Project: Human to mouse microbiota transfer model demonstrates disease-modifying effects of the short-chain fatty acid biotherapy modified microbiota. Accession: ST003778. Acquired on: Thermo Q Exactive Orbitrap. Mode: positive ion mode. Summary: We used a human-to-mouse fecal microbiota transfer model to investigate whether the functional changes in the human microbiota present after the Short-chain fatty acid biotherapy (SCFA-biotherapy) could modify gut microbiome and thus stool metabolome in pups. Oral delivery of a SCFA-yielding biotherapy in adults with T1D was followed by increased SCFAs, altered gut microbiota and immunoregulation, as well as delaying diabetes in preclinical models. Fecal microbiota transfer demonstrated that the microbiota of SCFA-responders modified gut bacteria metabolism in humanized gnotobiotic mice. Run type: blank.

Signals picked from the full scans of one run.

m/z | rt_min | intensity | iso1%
454.7261 | 16.52 | 1.5e5 | -
340.2047 | 16.52 | 1.4e5 | -
416.2398 | 16.52 | 8.7e4 | -
460.7714 | 16.54 | 4.3e5 | -
440.7878 | 16.54 | 3.2e5 | -
318.7844 | 16.54 | 1.6e5 | -
338.8095 | 16.54 | 1.0e5 | -
142.1173 | 16.54 | 1.0e5 | -
332.1625 | 16.55 | 3.8e5 | -
137.9802 | 16.55 | 3.7e5 | -
398.7708 | 16.55 | 3.5e5 | -
718.4715 | 16.55 | 3.4e5 | 40
452.7007 | 16.55 | 1.8e5 | -
960.5505 | 16.55 | 1.4e5 | -
822.6384 | 16.55 | 1.3e5 | -
524.7705 | 16.55 | 1.1e5 | -
116.0020 | 16.55 | 1.1e5 | -
122.5474 | 16.55 | 1.0e5 | -
679.5723 | 16.55 | 9.7e4 | -
370.2322 | 16.55 | 9.1e4 | -
619.6903 | 16.55 | 8.9e4 | -
378.2154 | 16.57 | 2.9e5 | 38
453.4100 | 16.57 | 1.3e5 | -
111.0555 | 16.57 | 1.3e5 | -
356.8044 | 16.57 | 1.1e5 | -
277.8353 | 16.57 | 1.1e5 | -
300.7065 | 16.57 | 1.1e5 | -
370.7541 | 16.58 | 4.5e5 | -
622.7285 | 16.58 | 3.7e5 | -
522.7721 | 16.58 | 2.6e5 | -
722.6841 | 16.58 | 2.0e5 | -
236.8648 | 16.58 | 1.7e5 | -
356.7790 | 16.58 | 1.6e5 | -
280.8286 | 16.58 | 1.2e5 | -
171.0917 | 16.58 | 1.1e5 | -
240.8744 | 16.58 | 1.0e5 | -
123.0448 | 16.58 | 9.4e4 | -
302.5654 | 16.58 | 9.3e4 | -
176.8631 | 16.60 | 3.0e5 | -
660.6832 | 16.60 | 2.8e5 | -
